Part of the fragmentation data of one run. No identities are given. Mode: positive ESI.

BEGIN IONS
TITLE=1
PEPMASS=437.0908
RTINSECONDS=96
341.069 7
313.071 100
296.067 9
295.063 27
277.049 11
270.083 12
269.081 74
252.069 6
251.069 61
249.056 16
233.056 8
224.075 4
223.077 36
221.061 5
205.068 14
160.055 20
152.068 4
79.022 46
END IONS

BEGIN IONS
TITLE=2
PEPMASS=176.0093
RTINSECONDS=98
152.987 6
147.004 7
146.007 6
126.010 6
125.011 28
116.006 13
104.999 8
104.012 30
95.999 11
95.128 4
95.009 100
94.932 3
88.000 8
86.989 7
86.004 7
77.988 14
END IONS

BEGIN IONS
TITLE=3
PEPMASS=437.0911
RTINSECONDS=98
314.077 7
313.071 100
295.060 46
277.054 10
270.083 14
269.082 75
251.071 60
249.060 20
233.058 17
224.082 13
223.076 49
221.059 12
205.066 25
195.077 6
181.065 9
161.059 10
160.051 15
79.020 47
END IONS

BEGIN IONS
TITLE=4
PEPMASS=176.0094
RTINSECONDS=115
156.985 8
146.007 14
125.014 8
117.005 8
116.007 23
104.016 55
95.998 25
95.010 100
87.965 3
86.003 35
76.998 8
END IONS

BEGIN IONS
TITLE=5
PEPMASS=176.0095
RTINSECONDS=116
155.003 10
147.008 5
146.007 12
125.010 6
118.996 7
116.006 30
107.991 10
104.013 55
101.010 7
96.002 8
95.009 100
94.989 7
86.993 9
86.003 16
END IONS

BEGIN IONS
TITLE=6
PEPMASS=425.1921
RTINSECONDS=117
425.191 100
366.177 4
365.170 22
364.202 3
363.193 6
323.162 8
281.149 9
263.139 5
246.128 2
245.135 2
239.102 2
227.078 2
189.108 8
159.091 3
148.094 8
147.092 61
146.082 2
127.040 2
END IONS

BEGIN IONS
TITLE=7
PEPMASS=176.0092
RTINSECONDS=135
156.978 3
146.013 16
125.010 18
118.004 9
116.006 19
108.995 8
107.001 15
104.014 74
95.010 100
87.997 5
86.994 9
86.003 8
77.991 12
END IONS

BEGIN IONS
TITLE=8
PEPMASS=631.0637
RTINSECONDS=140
553.055 33
511.062 59
493.050 52
475.031 32
467.069 53
450.063 25
449.064 100
433.044 21
415.036 48
407.068 33
389.048 48
371.036 29
333.031 46
315.021 55
273.025 99
255.017 55
237.007 42
172.991 18
END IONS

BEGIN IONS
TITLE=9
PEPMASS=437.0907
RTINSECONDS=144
323.054 15
323.001 5
313.157 5
299.047 5
297.078 8
295.065 7
263.129 8
263.075 5
225.041 5
195.028 4
179.038 5
173.022 8
164.042 4
163.043 19
137.023 5
121.103 4
121.027 4
79.022 100
END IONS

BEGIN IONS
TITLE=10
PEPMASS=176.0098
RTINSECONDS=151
146.009 9
125.011 9
121.968 5
118.949 3
116.006 41
109.986 4
106.999 4
104.012 33
96.998 11
96.006 9
95.009 100
86.992 4
86.005 24
79.021 5
78.995 6
77.001 6
END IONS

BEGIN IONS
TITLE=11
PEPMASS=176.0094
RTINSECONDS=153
146.007 10
139.000 10
137.002 7
125.011 8
118.992 11
116.990 6
116.004 20
109.014 11
108.012 5
107.002 7
104.013 99
96.002 24
95.009 100
88.938 8
86.995 17
86.006 28
79.023 12
77.001 6
END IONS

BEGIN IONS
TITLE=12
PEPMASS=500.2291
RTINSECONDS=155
500.231 100
442.072 6
437.157 5
419.143 6
370.091 5
282.130 5
279.162 5
268.088 5
265.128 6
239.149 6
223.032 7
203.056 7
202.053 13
187.040 7
156.089 5
154.985 5
149.045 8
148.041 48
END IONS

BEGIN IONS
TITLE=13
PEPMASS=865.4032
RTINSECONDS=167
734.198 3
513.299 4
512.296 29
511.294 100
465.292 5
347.213 3
347.061 5
346.215 27
265.156 76
248.147 10
247.144 52
220.158 8
219.150 95
199.149 7
171.152 6
166.089 9
121.082 7
120.080 95
END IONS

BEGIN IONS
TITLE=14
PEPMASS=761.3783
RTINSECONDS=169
557.143 2
513.296 2
512.302 19
511.292 100
510.154 4
347.217 9
346.214 19
266.160 7
265.157 37
248.151 4
247.145 36
220.152 4
219.150 57
199.144 5
171.150 9
166.088 8
121.084 10
120.081 56
END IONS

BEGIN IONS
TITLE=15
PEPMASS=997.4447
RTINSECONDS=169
513.295 3
512.299 33
511.294 100
509.141 3
347.220 2
346.215 24
266.163 4
265.156 47
248.148 8
247.146 52
220.154 12
219.150 70
199.146 6
171.150 8
167.093 4
166.088 13
121.086 5
120.081 68
END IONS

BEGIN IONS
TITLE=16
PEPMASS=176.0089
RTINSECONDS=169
172.977 4
146.007 4
137.010 9
125.012 13
124.146 7
117.003 5
116.007 34
108.988 7
108.011 5
104.011 18
95.998 6
95.009 100
87.096 6
86.001 5
END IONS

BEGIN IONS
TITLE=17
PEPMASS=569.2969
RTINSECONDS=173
404.219 6
306.153 3
305.151 24
278.158 3
277.156 30
265.156 12
199.145 3
179.091 11
178.086 100
171.149 3
166.087 4
132.081 17
120.080 2
END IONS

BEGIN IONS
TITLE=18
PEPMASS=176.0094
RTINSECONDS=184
170.960 5
146.006 16
134.960 4
125.012 25
118.003 5
116.005 24
108.997 6
107.002 5
105.014 5
104.013 44
95.999 4
95.972 7
95.009 100
90.045 6
86.994 29
86.005 67
77.987 5
77.001 5
END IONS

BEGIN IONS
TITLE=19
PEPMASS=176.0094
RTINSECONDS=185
147.006 5
146.007 10
145.852 3
129.004 4
124.991 6
119.956 3
116.082 6
116.005 52
107.003 5
104.015 83
99.004 5
96.010 6
95.991 6
95.010 100
86.993 19
86.033 4
86.004 45
85.913 9
END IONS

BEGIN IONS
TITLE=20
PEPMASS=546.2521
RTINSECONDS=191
511.298 2
469.239 19
468.240 100
207.181 3
203.053 7
202.050 35
190.046 2
178.051 4
175.075 2
148.039 31
133.103 2
122.059 4
121.101 3
END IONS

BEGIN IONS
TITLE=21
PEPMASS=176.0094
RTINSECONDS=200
146.012 8
125.007 11
118.002 4
116.996 10
116.006 50
109.991 16
104.015 57
97.996 8
95.010 100
94.908 13
86.003 38
79.021 31
77.988 9
74.978 10
END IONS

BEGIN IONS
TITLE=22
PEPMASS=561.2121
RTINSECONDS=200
544.216 50
543.203 100
497.199 10
486.171 15
478.755 8
445.180 10
443.185 25
442.162 9
441.130 11
415.157 12
415.116 8
411.129 8
399.123 9
383.137 15
356.140 10
312.827 14
234.067 8
228.082 12
END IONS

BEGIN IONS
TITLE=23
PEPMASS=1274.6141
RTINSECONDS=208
512.254 6
511.254 31
510.250 100
202.050 15
189.164 4
148.039 3
END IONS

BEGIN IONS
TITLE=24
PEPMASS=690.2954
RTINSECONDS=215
614.293 5
613.285 28
612.284 100
594.273 2
386.177 3
318.114 2
284.139 2
283.134 5
265.120 6
239.143 2
202.050 12
185.134 2
149.046 3
148.040 26
145.100 2
122.060 4
106.029 4
END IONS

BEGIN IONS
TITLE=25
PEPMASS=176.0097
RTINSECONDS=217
146.007 17
138.976 6
125.009 36
116.005 15
107.000 10
104.014 51
95.999 20
95.121 11
95.008 100
86.994 5
86.005 17
END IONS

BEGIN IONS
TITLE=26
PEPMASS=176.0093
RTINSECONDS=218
159.081 9
146.007 19
138.973 8
125.010 42
118.001 16
116.003 18
106.999 11
104.015 100
96.007 22
95.011 87
93.047 8
91.079 8
91.002 7
86.004 26
76.995 8
END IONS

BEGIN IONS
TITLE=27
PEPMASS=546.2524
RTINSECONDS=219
469.244 22
468.238 100
450.232 6
408.222 3
390.207 6
329.187 3
287.167 8
270.114 3
269.155 9
203.050 4
202.051 24
201.060 3
189.164 5
177.158 3
175.150 5
148.039 18
106.030 3
105.073 3
END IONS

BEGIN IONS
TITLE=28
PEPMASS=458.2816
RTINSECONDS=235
458.280 100
329.161 3
313.151 2
174.138 2
152.804 5
123.087 4
END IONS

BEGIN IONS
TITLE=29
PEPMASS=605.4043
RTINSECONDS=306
331.152 8
313.144 15
303.161 6
286.158 7
285.148 57
267.138 27
241.158 7
240.147 19
239.143 100
225.128 12
224.121 6
211.148 21
211.109 8
197.133 7
197.096 12
196.128 6
169.102 7
133.101 10
END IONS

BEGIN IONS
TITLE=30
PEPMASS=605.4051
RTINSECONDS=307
331.156 19
313.145 32
285.148 53
271.135 10
267.135 13
254.129 11
239.143 100
225.129 15
224.117 20
215.144 17
211.149 24
211.111 16
197.128 13
195.109 12
195.086 15
183.118 21
181.100 11
143.087 13
END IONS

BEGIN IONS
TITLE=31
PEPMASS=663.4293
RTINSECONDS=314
329.177 17
312.170 24
311.166 100
293.143 12
283.164 10
265.156 15
239.140 9
233.129 11
223.112 13
213.123 13
195.114 17
187.077 13
186.107 9
175.112 11
171.082 14
147.080 14
145.108 9
79.020 13
END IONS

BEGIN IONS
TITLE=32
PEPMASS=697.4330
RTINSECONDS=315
345.170 32
327.159 25
309.149 48
299.165 37
297.149 65
291.142 16
281.156 36
270.158 24
269.152 100
268.145 42
255.142 51
253.159 19
251.140 16
239.104 20
225.095 22
223.145 17
211.112 24
105.067 17
END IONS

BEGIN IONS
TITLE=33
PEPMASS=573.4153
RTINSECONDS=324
300.167 12
299.165 100
281.156 33
271.170 13
257.153 14
239.145 20
225.126 18
223.112 11
215.109 15
213.130 12
211.113 37
199.112 25
197.096 12
185.095 19
183.080 12
175.076 17
159.080 19
145.067 17
END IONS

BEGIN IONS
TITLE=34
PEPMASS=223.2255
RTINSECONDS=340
206.198 65
155.973 9
150.137 100
149.133 57
136.129 23
124.122 14
122.097 8
120.095 8
109.101 16
108.091 17
107.085 25
106.071 9
105.021 12
94.073 24
93.071 12
91.057 13
80.059 12
79.063 11
END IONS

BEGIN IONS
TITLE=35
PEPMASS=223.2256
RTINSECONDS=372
206.192 11
164.151 13
150.136 100
149.130 16
137.965 11
135.117 10
122.105 28
121.101 23
110.069 10
108.087 30
107.087 62
106.074 12
106.048 18
105.044 12
94.068 12
93.071 31
92.058 18
81.070 17
END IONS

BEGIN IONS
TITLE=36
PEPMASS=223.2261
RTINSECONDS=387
206.201 30
164.160 19
155.973 14
150.159 14
150.136 100
149.134 80
136.124 18
124.122 9
122.104 38
121.100 16
108.090 24
107.084 39
106.040 9
105.046 12
93.069 18
92.060 9
91.054 16
81.070 11
END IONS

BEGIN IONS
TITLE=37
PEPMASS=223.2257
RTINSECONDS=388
223.224 18
206.198 22
150.135 100
149.134 28
136.123 17
135.115 26
132.961 10
123.117 20
122.094 16
108.090 35
107.086 39
95.058 21
94.075 36
92.057 11
91.056 20
83.086 12
80.055 25
79.053 12
END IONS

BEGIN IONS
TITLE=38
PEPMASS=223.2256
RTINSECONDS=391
206.200 27
150.135 100
149.131 41
136.121 13
124.116 9
122.105 12
121.101 11
120.089 8
119.062 7
110.102 12
107.085 13
97.103 7
95.083 18
92.061 8
91.054 20
82.071 9
80.054 8
79.052 7
END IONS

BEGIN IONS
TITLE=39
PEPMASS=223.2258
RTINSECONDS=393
206.201 61
206.165 8
151.139 10
150.137 100
149.131 74
148.125 10
145.023 9
124.119 20
122.104 18
121.101 16
108.091 49
107.086 30
107.072 12
106.047 9
105.067 15
94.075 22
92.059 43
91.057 41
END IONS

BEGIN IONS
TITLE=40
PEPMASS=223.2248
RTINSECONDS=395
223.222 8
206.197 12
150.136 100
149.134 35
138.136 7
136.119 10
131.057 6
122.108 7
121.101 18
120.065 10
109.104 14
108.086 8
107.087 14
105.046 11
94.074 14
93.069 22
91.053 8
79.053 7
END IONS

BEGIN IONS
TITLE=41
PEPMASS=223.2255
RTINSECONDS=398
163.158 7
150.136 100
149.133 52
132.959 8
122.106 15
119.089 8
119.056 7
110.105 11
109.098 11
107.086 15
106.074 7
105.046 19
95.047 7
94.071 20
93.071 24
92.057 17
91.055 27
79.037 8
END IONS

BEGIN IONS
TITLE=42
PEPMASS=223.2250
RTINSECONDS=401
206.202 33
150.138 100
149.133 26
135.116 12
124.119 43
121.100 25
108.088 21
107.086 40
106.080 11
105.045 17
94.074 41
93.071 47
92.059 13
91.054 17
86.015 9
81.071 24
81.048 9
79.056 12
END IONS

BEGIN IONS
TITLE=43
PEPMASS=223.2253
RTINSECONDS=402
206.196 28
164.157 8
150.137 100
149.133 79
137.121 10
124.084 10
122.103 17
121.102 18
119.054 7
108.091 26
107.082 9
95.048 8
93.068 33
91.056 30
84.078 9
82.075 7
80.057 19
79.055 10
END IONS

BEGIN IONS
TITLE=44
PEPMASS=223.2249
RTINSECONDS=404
206.201 25
206.141 12
150.136 100
149.134 42
136.119 15
135.117 10
122.106 25
120.064 15
119.060 18
116.975 11
110.105 19
108.090 21
106.048 17
105.043 13
93.067 17
92.057 12
91.053 12
79.054 15
END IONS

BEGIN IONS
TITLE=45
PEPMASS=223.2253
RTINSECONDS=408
205.195 7
150.138 100
149.131 27
136.119 8
132.965 7
122.106 9
121.101 10
120.088 13
109.101 15
108.088 10
107.087 18
106.048 8
105.044 10
93.069 14
92.058 13
91.050 16
81.073 8
79.052 9
END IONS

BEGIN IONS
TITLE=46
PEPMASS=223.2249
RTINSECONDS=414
206.198 49
164.146 10
150.135 100
149.131 37
147.117 10
136.119 17
124.934 9
124.120 25
124.090 10
122.100 10
108.089 24
107.091 11
105.044 10
95.085 10
94.074 10
92.061 31
81.069 9
80.058 9
END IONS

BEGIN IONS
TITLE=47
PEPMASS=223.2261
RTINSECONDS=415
223.227 12
206.209 34
150.134 100
149.131 29
135.118 17
123.116 19
122.103 18
121.102 23
120.088 18
119.061 17
107.080 13
106.047 12
105.041 18
95.047 13
93.069 18
92.047 10
82.074 15
81.070 15
END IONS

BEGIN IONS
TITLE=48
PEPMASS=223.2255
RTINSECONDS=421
207.202 9
206.200 7
206.169 10
150.138 100
149.132 31
136.121 27
124.121 19
123.121 9
121.097 11
120.087 12
109.093 13
108.090 41
107.085 33
106.050 24
95.052 11
94.074 22
81.064 11
78.047 14
END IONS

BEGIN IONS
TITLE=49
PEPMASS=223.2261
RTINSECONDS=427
206.200 14
150.136 100
149.131 33
135.120 7
123.112 9
121.100 7
110.104 9
110.071 6
109.099 9
108.089 45
107.085 55
106.072 21
105.070 8
95.089 7
95.048 10
93.068 11
81.070 13
79.053 9
END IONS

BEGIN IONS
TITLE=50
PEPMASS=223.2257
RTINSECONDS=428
206.202 17
150.137 100
149.135 28
136.124 14
133.079 12
124.121 8
122.103 10
109.100 14
108.092 36
107.084 38
95.069 9
94.074 13
93.069 24
92.056 7
91.056 13
81.071 6
79.061 12
78.041 9
END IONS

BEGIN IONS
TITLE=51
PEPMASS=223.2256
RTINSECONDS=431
206.200 25
150.136 100
149.132 36
141.002 3
133.077 7
122.098 6
121.100 4
110.107 9
109.103 17
108.088 25
107.087 48
96.089 8
94.073 22
93.069 34
92.056 7
91.051 5
82.040 7
80.050 11
END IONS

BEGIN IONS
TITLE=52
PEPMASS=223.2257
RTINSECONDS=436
223.227 10
206.200 53
206.153 10
150.136 100
149.132 56
122.107 16
117.059 8
110.106 8
108.090 38
107.086 23
106.076 10
105.073 10
105.043 22
93.069 25
82.073 7
81.063 11
78.045 18
77.036 15
END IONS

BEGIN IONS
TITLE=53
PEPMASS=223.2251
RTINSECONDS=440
206.199 33
150.136 100
149.134 48
136.121 18
123.118 7
121.089 7
110.105 12
109.101 21
108.088 13
107.086 42
105.070 14
105.045 12
95.089 10
95.052 7
93.069 7
91.056 21
81.072 7
79.053 12
END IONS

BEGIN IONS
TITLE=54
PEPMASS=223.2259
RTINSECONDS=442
206.201 48
205.195 9
163.150 12
150.135 100
149.132 51
135.115 29
122.103 25
121.101 9
120.060 9
110.106 12
108.089 58
107.083 37
105.051 12
94.073 14
93.070 52
91.055 27
80.059 11
79.056 11
END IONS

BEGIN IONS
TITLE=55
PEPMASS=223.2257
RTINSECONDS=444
223.228 11
206.199 47
150.136 100
149.132 40
136.120 15
124.120 15
123.115 12
122.105 23
109.100 13
108.089 13
107.085 40
106.036 11
105.040 13
95.076 13
94.073 26
93.067 17
92.058 16
79.054 13
END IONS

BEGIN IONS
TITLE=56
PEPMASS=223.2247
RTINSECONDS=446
223.227 12
206.201 51
205.200 9
164.151 9
151.138 8
150.136 100
149.133 41
136.119 9
135.116 16
122.101 18
110.103 20
108.088 47
107.086 29
95.088 28
94.073 9
92.056 18
84.091 11
81.070 30
END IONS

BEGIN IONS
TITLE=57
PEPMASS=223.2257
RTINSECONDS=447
206.198 66
150.136 100
149.130 29
136.125 14
135.118 13
122.104 24
121.102 16
119.055 11
109.101 21
108.087 15
107.085 27
106.047 16
105.043 19
93.068 13
91.054 29
82.073 12
81.071 29
80.057 13
END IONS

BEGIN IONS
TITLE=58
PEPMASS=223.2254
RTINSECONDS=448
206.199 25
205.195 7
164.152 7
151.090 8
150.134 100
149.135 29
124.118 13
121.101 7
108.092 20
107.079 8
105.045 15
96.089 7
95.048 15
94.069 12
93.069 47
91.054 8
81.069 10
80.057 9
END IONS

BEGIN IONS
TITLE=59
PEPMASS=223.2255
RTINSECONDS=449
206.201 63
150.135 100
149.134 34
136.120 18
123.119 20
122.107 21
109.102 18
108.091 22
107.081 26
106.070 11
105.070 67
105.045 38
95.082 12
94.074 17
92.056 13
91.053 24
87.930 17
81.070 16
END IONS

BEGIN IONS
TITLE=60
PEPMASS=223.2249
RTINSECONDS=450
206.197 24
205.196 13
150.136 100
149.130 56
136.119 20
121.101 25
119.062 10
110.067 11
108.089 44
107.085 38
106.074 19
105.048 15
96.089 10
94.075 41
94.051 19
93.069 23
81.072 13
79.054 27
END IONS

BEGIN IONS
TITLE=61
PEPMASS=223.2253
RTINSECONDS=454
223.228 13
206.200 16
205.197 19
164.144 22
150.136 100
149.132 53
123.117 20
121.100 16
120.089 10
110.105 24
108.090 28
107.088 17
105.071 22
105.046 20
95.088 10
94.075 27
91.054 13
79.057 19
END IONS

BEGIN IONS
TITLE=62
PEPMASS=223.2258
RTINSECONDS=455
206.200 34
151.141 8
150.137 100
149.131 44
123.120 11
122.105 12
109.105 19
108.089 31
107.085 29
105.072 9
105.050 25
96.058 12
93.983 8
93.069 19
91.056 37
82.074 12
80.063 16
79.053 14
END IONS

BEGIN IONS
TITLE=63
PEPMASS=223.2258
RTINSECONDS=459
223.222 7
206.202 22
156.060 7
151.140 7
150.135 100
149.134 56
134.078 8
120.085 7
119.057 14
109.101 13
108.088 35
107.085 9
106.049 9
95.053 22
94.073 22
93.071 24
82.073 28
79.059 14
END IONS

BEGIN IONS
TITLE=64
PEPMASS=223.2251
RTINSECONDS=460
223.221 12
206.198 21
150.136 100
149.133 43
136.120 9
135.114 8
124.121 8
122.102 13
121.101 14
109.079 8
108.089 38
107.085 35
105.068 9
95.088 9
93.068 9
92.054 14
80.057 8
79.055 8
END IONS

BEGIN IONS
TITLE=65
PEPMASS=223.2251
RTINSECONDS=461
206.199 31
150.136 100
149.135 36
135.117 17
124.120 14
122.103 12
121.100 24
109.104 15
107.087 40
105.064 22
97.055 10
96.055 17
95.050 11
94.071 14
92.058 13
91.053 47
81.072 12
79.052 10
END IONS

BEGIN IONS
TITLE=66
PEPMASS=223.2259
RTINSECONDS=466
207.203 19
206.200 15
205.190 8
151.924 5
150.136 100
149.136 11
136.120 11
123.098 11
122.101 10
121.101 31
119.082 23
107.086 19
105.069 21
96.089 4
96.051 5
95.087 12
93.070 18
92.058 13
END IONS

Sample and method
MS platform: Maxis II HD Bruker q-TOF
Study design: A spectral library of natural product standards from the NIH NGC collection, analysed by untargeted LC-MS/MS in positive ionization mode. Each run is a pooled well of pure compounds from a 96-well plate, so there are no experimental groups to compare.
Material: 4-[(E)-3-methoxyprop-1-enyl]benzene-1,2-diol
Run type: standard
Study: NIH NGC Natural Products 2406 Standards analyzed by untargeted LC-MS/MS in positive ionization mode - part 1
